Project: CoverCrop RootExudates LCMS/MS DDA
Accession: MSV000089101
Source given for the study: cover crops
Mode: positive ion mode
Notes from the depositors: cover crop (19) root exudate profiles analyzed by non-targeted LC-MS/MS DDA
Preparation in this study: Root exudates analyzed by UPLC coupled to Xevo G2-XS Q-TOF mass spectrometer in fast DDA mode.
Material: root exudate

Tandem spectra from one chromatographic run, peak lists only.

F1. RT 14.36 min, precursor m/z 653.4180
mz 136.089 height 811, mz 147.071 height 1000, mz 151.149 height 540, mz 332.173 height 486, mz 420.256 height 486, mz 431.744 height 486, mz 497.116 height 486, mz 547.329 height 486, mz 562.385 height 486, mz 567.312 height 486, mz 569.394 height 811, mz 570.929 height 540, mz 607.409 height 648, mz 609.399 height 756

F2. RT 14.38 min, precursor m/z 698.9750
mz 131.084 height 700, mz 151.102 height 833, mz 178.126 height 700, mz 359.217 height 667, mz 617.557 height 967, mz 626.433 height 867, mz 654.090 height 667, mz 663.441 height 1000

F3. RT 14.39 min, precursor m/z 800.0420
mz 166.121 height 82, mz 201.123 height 41, mz 381.270 height 223, mz 407.261 height 48, mz 453.284 height 61, mz 553.807 height 57, mz 607.401 height 43, mz 737.571 height 48, mz 754.519 height 89, mz 756.670 height 43, mz 800.052 height 1000

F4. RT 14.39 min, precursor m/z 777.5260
mz 195.111 height 30, mz 213.017 height 30, mz 221.160 height 31, mz 302.098 height 42, mz 370.807 height 36, mz 518.344 height 46, mz 525.281 height 33, mz 535.894 height 36, mz 587.539 height 30, mz 614.436 height 61, mz 742.605 height 42, mz 747.460 height 70, mz 756.542 height 53, mz 777.533 height 1000

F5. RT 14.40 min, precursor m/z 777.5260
mz 115.077 height 146, mz 214.152 height 41, mz 381.730 height 43, mz 383.103 height 43, mz 396.246 height 47, mz 483.338 height 45, mz 506.847 height 105, mz 537.326 height 90, mz 617.443 height 54, mz 657.590 height 79, mz 674.949 height 58, mz 688.556 height 41, mz 693.472 height 41, mz 717.479 height 43, mz 732.552 height 45, mz 733.492 height 99, mz 758.923 height 41, mz 775.343 height 54, mz 777.520 height 1000

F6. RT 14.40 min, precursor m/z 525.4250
mz 89.065 height 965, mz 131.068 height 291, mz 133.081 height 581, mz 159.115 height 209, mz 165.171 height 1000, mz 177.110 height 454, mz 177.120 height 349, mz 177.127 height 570, mz 234.156 height 256, mz 326.076 height 500, mz 340.168 height 314, mz 357.139 height 209, mz 435.266 height 314, mz 508.179 height 244

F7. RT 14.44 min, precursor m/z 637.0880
mz 230.743 height 707, mz 281.051 height 586, mz 282.275 height 439, mz 467.306 height 512, mz 569.371 height 512, mz 590.388 height 512, mz 597.398 height 512, mz 609.370 height 732, mz 609.402 height 1000, mz 620.592 height 512

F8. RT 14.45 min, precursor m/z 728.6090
mz 208.163 height 667, mz 209.166 height 1000, mz 229.141 height 667, mz 240.871 height 889, mz 331.194 height 667, mz 374.297 height 889, mz 419.341 height 667, mz 496.324 height 1000, mz 526.252 height 778, mz 557.496 height 852, mz 573.528 height 889, mz 613.085 height 778, mz 627.438 height 741, mz 646.942 height 704, mz 646.961 height 667

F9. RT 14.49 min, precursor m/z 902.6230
mz 277.208 height 60, mz 314.307 height 72, mz 348.262 height 75, mz 391.321 height 66, mz 567.803 height 93, mz 579.857 height 60, mz 647.481 height 54, mz 692.135 height 135, mz 750.875 height 54, mz 772.548 height 60, mz 820.921 height 111, mz 874.724 height 99, mz 886.689 height 72, mz 902.636 height 1000

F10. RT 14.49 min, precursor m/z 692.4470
mz 91.067 height 50, mz 117.088 height 53, mz 135.118 height 64, mz 199.130 height 48, mz 291.213 height 53, mz 389.222 height 53, mz 488.352 height 53, mz 612.202 height 96, mz 629.541 height 64, mz 658.449 height 64, mz 692.456 height 1000

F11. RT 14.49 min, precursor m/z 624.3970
mz 226.953 height 1000, mz 255.235 height 731, mz 394.056 height 1000, mz 562.005 height 962, mz 583.409 height 808, mz 615.242 height 962

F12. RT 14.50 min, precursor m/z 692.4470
mz 214.056 height 370, mz 442.704 height 407, mz 477.314 height 833, mz 481.587 height 463, mz 486.355 height 1000, mz 549.386 height 352, mz 687.775 height 741

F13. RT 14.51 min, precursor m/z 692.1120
mz 173.159 height 1000, mz 183.203 height 615, mz 388.253 height 481, mz 461.319 height 1000, mz 477.314 height 538, mz 504.309 height 384, mz 549.263 height 384, mz 619.421 height 384, mz 621.431 height 481, mz 625.398 height 365, mz 642.987 height 442, mz 656.702 height 461

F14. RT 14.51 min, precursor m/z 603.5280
mz 289.098 height 29, mz 335.895 height 50, mz 364.055 height 28, mz 485.541 height 25, mz 522.960 height 28, mz 528.509 height 25, mz 531.258 height 26, mz 577.468 height 33, mz 603.535 height 1000

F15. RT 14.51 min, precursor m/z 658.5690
mz 71.083 height 71, mz 159.064 height 49, mz 203.064 height 55, mz 298.124 height 68, mz 377.342 height 112, mz 437.225 height 49, mz 447.349 height 134, mz 466.305 height 49, mz 490.160 height 49, mz 658.577 height 1000

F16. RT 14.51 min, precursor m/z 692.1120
mz 117.089 height 357, mz 285.228 height 357, mz 365.343 height 1000, mz 399.386 height 643, mz 407.363 height 607, mz 475.811 height 429, mz 576.987 height 339, mz 645.568 height 357, mz 652.959 height 429

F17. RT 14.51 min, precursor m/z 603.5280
mz 150.961 height 815, mz 259.131 height 778, mz 259.173 height 704, mz 443.246 height 1000, mz 505.601 height 852, mz 519.375 height 778, mz 567.497 height 815, mz 573.227 height 1000, mz 585.320 height 667

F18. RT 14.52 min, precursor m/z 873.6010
mz 283.273 height 7, mz 366.285 height 7, mz 517.255 height 11, mz 537.944 height 11, mz 544.230 height 18, mz 549.341 height 9, mz 609.392 height 10, mz 649.441 height 14, mz 682.442 height 9, mz 754.997 height 10, mz 845.574 height 9, mz 871.735 height 10, mz 873.601 height 1000

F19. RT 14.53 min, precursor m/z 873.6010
mz 362.075 height 12, mz 478.213 height 15, mz 543.513 height 13, mz 633.886 height 11, mz 650.645 height 33, mz 668.532 height 18, mz 759.481 height 16, mz 765.841 height 13, mz 779.212 height 12, mz 792.959 height 11, mz 845.618 height 13, mz 855.735 height 13, mz 868.884 height 14, mz 873.600 height 1000

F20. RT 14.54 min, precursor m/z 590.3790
mz 258.149 height 487, mz 291.980 height 838, mz 303.156 height 487, mz 321.169 height 1000, mz 389.083 height 649, mz 416.407 height 487, mz 459.155 height 595, mz 507.227 height 595, mz 508.957 height 487, mz 516.318 height 649, mz 517.322 height 676, mz 529.368 height 568, mz 544.318 height 892, mz 550.365 height 676, mz 550.425 height 703, mz 559.317 height 540

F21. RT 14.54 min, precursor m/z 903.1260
mz 125.934 height 37, mz 447.200 height 43, mz 738.065 height 47, mz 740.532 height 39, mz 779.921 height 45, mz 840.570 height 35, mz 873.611 height 82, mz 876.599 height 47, mz 903.139 height 1000

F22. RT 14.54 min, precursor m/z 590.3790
mz 160.084 height 75, mz 309.242 height 52, mz 396.253 height 95, mz 439.178 height 69, mz 454.973 height 52, mz 491.231 height 55, mz 515.444 height 60, mz 544.265 height 52, mz 549.437 height 69, mz 553.458 height 57, mz 590.383 height 1000

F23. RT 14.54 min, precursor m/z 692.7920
mz 112.083 height 62, mz 169.052 height 68, mz 173.153 height 75, mz 175.142 height 103, mz 205.166 height 113, mz 241.219 height 86, mz 303.309 height 68, mz 310.285 height 65, mz 323.044 height 82, mz 362.977 height 75, mz 388.917 height 68, mz 407.274 height 82, mz 415.323 height 233, mz 444.061 height 82, mz 482.145 height 62, mz 511.625 height 62, mz 524.836 height 68, mz 549.367 height 65, mz 550.419 height 92, mz 565.885 height 175, mz 607.418 height 86, mz 609.454 height 96, mz 620.471 height 62, mz 625.925 height 92, mz 635.360 height 62, mz 656.100 height 62, mz 665.993 height 62, mz 692.785 height 1000

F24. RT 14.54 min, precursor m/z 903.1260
mz 567.349 height 19, mz 867.668 height 22, mz 903.125 height 1000

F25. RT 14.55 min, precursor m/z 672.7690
mz 182.086 height 171, mz 325.169 height 229, mz 351.723 height 171, mz 413.005 height 171, mz 427.112 height 181, mz 427.977 height 210, mz 459.270 height 238, mz 482.343 height 200, mz 543.023 height 276, mz 633.516 height 229, mz 638.420 height 257, mz 643.366 height 419, mz 655.621 height 171, mz 656.331 height 191, mz 656.477 height 171, mz 667.088 height 171, mz 670.568 height 343, mz 672.772 height 1000

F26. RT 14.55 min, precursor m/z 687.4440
mz 133.085 height 979, mz 169.089 height 426, mz 368.300 height 468, mz 393.274 height 702, mz 399.377 height 490, mz 425.010 height 468, mz 456.347 height 383, mz 527.966 height 404, mz 542.398 height 468, mz 571.586 height 447, mz 624.486 height 1000, mz 658.756 height 468, mz 681.108 height 426

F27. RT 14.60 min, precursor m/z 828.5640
mz 215.166 height 48, mz 279.159 height 59, mz 337.107 height 51, mz 721.706 height 51, mz 747.972 height 61, mz 802.467 height 72, mz 828.565 height 1000

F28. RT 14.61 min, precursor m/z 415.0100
mz 73.046 height 55, mz 73.051 height 119, mz 107.047 height 61, mz 151.081 height 64, mz 209.107 height 64, mz 257.113 height 58, mz 261.125 height 52, mz 271.146 height 58, mz 283.261 height 105, mz 297.125 height 64, mz 305.139 height 58, mz 326.945 height 164, mz 326.965 height 1000, mz 327.957 height 404, mz 327.971 height 137, mz 374.306 height 61, mz 399.004 height 67

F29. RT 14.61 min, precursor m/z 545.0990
mz 109.098 height 821, mz 123.119 height 750, mz 308.866 height 643, mz 375.215 height 1000, mz 454.271 height 750, mz 534.833 height 679

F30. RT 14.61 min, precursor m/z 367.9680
mz 195.105 height 37, mz 326.967 height 1000, mz 327.071 height 23, mz 327.966 height 183

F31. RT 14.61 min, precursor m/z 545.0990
mz 233.078 height 409, mz 287.116 height 659, mz 371.253 height 1000, mz 398.258 height 546, mz 528.362 height 454, mz 534.706 height 432

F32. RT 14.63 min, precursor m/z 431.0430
mz 73.048 height 196, mz 131.060 height 44, mz 160.015 height 44, mz 195.985 height 46, mz 207.035 height 48, mz 215.092 height 48, mz 227.036 height 73, mz 231.023 height 58, mz 293.298 height 44, mz 326.952 height 152, mz 326.969 height 1000, mz 327.967 height 294, mz 327.983 height 43, mz 341.015 height 61, mz 364.104 height 48, mz 414.232 height 48, mz 415.035 height 51, mz 415.059 height 70, mz 416.033 height 104

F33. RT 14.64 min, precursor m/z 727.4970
mz 168.150 height 35, mz 262.181 height 226, mz 262.932 height 44, mz 276.176 height 33, mz 276.192 height 42, mz 304.222 height 38, mz 374.307 height 159, mz 375.312 height 75, mz 615.066 height 47, mz 619.097 height 44, mz 643.562 height 33, mz 646.939 height 36, mz 687.458 height 38, mz 688.435 height 46, mz 698.190 height 33, mz 704.485 height 38, mz 727.504 height 1000

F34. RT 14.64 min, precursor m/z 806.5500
mz 258.988 height 50, mz 299.188 height 52, mz 332.175 height 65, mz 405.244 height 38, mz 497.172 height 42, mz 504.436 height 44, mz 565.217 height 50, mz 657.383 height 38, mz 721.615 height 67, mz 735.501 height 48, mz 757.818 height 40, mz 806.554 height 1000

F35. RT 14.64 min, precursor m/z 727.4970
mz 252.888 height 87, mz 262.177 height 166, mz 262.191 height 89, mz 276.196 height 24, mz 276.214 height 54, mz 374.304 height 120, mz 375.307 height 33, mz 376.315 height 26, mz 405.378 height 52, mz 416.125 height 26, mz 426.064 height 24, mz 445.367 height 29, mz 529.456 height 37, mz 537.433 height 23, mz 632.207 height 23, mz 686.448 height 56, mz 727.505 height 1000

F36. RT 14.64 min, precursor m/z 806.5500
mz 97.100 height 45, mz 171.134 height 45, mz 184.979 height 47, mz 448.966 height 52, mz 620.450 height 157, mz 631.224 height 50, mz 638.216 height 55, mz 673.344 height 57, mz 678.416 height 50, mz 678.462 height 50, mz 773.373 height 45, mz 806.554 height 1000

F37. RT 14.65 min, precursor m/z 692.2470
mz 116.057 height 500, mz 501.919 height 409, mz 535.303 height 455, mz 550.058 height 477, mz 610.959 height 1000, mz 647.450 height 409

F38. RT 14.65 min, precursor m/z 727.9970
mz 137.083 height 62, mz 235.186 height 51, mz 262.175 height 161, mz 263.187 height 46, mz 273.189 height 62, mz 276.194 height 40, mz 276.206 height 254, mz 276.948 height 44, mz 277.199 height 42, mz 311.359 height 53, mz 331.948 height 157, mz 372.129 height 55, mz 374.298 height 115, mz 375.308 height 323, mz 404.720 height 97, mz 470.054 height 73, mz 559.490 height 49, mz 719.216 height 58, mz 728.001 height 1000

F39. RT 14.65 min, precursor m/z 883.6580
mz 522.527 height 250, mz 607.452 height 185, mz 648.111 height 185, mz 658.189 height 176, mz 673.492 height 269, mz 729.563 height 167, mz 768.961 height 306, mz 883.669 height 1000

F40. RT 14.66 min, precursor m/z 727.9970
mz 214.050 height 43, mz 218.973 height 38, mz 262.176 height 167, mz 276.196 height 33, mz 281.087 height 60, mz 290.207 height 31, mz 368.213 height 60, mz 374.285 height 40, mz 374.301 height 69, mz 374.322 height 41, mz 441.117 height 45, mz 504.310 height 43, mz 529.420 height 33, mz 543.730 height 88, mz 559.482 height 31, mz 580.970 height 93, mz 602.529 height 34, mz 646.970 height 45, mz 688.435 height 34, mz 713.882 height 36, mz 728.006 height 1000

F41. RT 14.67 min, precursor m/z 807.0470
mz 187.075 height 68, mz 302.070 height 95, mz 503.255 height 68, mz 634.377 height 61, mz 720.913 height 61, mz 723.467 height 88, mz 727.510 height 139, mz 766.266 height 61, mz 767.568 height 85, mz 807.035 height 1000

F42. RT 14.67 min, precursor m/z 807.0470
mz 175.137 height 54, mz 219.048 height 38, mz 259.145 height 62, mz 295.057 height 42, mz 369.099 height 76, mz 371.899 height 42, mz 468.375 height 31, mz 492.320 height 33, mz 544.393 height 31, mz 679.456 height 45, mz 723.003 height 35, mz 796.563 height 43, mz 807.049 height 1000

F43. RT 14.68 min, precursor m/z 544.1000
mz 160.074 height 657, mz 307.127 height 1000, mz 355.179 height 743, mz 432.320 height 543, mz 463.201 height 600, mz 502.998 height 514

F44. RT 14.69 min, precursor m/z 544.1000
mz 199.995 height 1000, mz 225.974 height 456, mz 261.062 height 565, mz 265.221 height 391, mz 350.871 height 565, mz 375.219 height 456, mz 416.172 height 544, mz 453.252 height 478, mz 544.097 height 560

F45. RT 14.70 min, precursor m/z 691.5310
mz 169.056 height 408, mz 207.188 height 551, mz 238.085 height 429, mz 343.135 height 367, mz 355.224 height 980, mz 369.394 height 775, mz 414.695 height 673, mz 546.455 height 1000, mz 576.467 height 429, mz 672.115 height 938, mz 674.560 height 367, mz 675.580 height 490

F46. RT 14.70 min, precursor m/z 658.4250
mz 177.116 height 1000, mz 290.147 height 247, mz 372.220 height 202, mz 567.086 height 225, mz 618.980 height 225

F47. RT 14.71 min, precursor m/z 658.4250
mz 277.902 height 352, mz 292.184 height 444, mz 295.238 height 722, mz 309.220 height 333, mz 391.249 height 537, mz 481.124 height 333, mz 641.565 height 1000

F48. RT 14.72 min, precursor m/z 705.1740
mz 136.118 height 310, mz 162.997 height 321, mz 224.059 height 214, mz 251.123 height 250, mz 351.365 height 512, mz 358.081 height 690, mz 509.279 height 250, mz 523.476 height 440, mz 545.270 height 226, mz 587.263 height 238, mz 608.380 height 226, mz 614.383 height 310, mz 621.036 height 226, mz 643.428 height 1000, mz 688.651 height 214, mz 705.166 height 670

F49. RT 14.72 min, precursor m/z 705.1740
mz 111.073 height 308, mz 187.036 height 748, mz 195.137 height 264, mz 255.216 height 396, mz 260.941 height 279, mz 263.073 height 367, mz 283.044 height 293, mz 343.021 height 264, mz 387.238 height 455, mz 435.260 height 616, mz 504.358 height 367, mz 561.165 height 939, mz 592.342 height 337, mz 593.374 height 308, mz 607.384 height 352, mz 609.721 height 264, mz 642.264 height 381, mz 648.512 height 293, mz 705.166 height 1000

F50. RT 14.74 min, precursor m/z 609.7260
mz 107.967 height 375, mz 226.052 height 417, mz 281.072 height 417, mz 281.297 height 437, mz 318.138 height 541, mz 359.141 height 625, mz 504.968 height 437, mz 537.538 height 1000, mz 556.515 height 521, mz 575.755 height 583, mz 591.865 height 667

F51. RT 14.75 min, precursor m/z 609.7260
mz 74.097 height 1000, mz 198.116 height 475, mz 233.910 height 600, mz 245.142 height 500, mz 282.275 height 450, mz 299.299 height 500, mz 319.266 height 500, mz 372.298 height 500, mz 461.418 height 900, mz 533.733 height 450, mz 537.529 height 625, mz 564.328 height 1000, mz 570.400 height 874
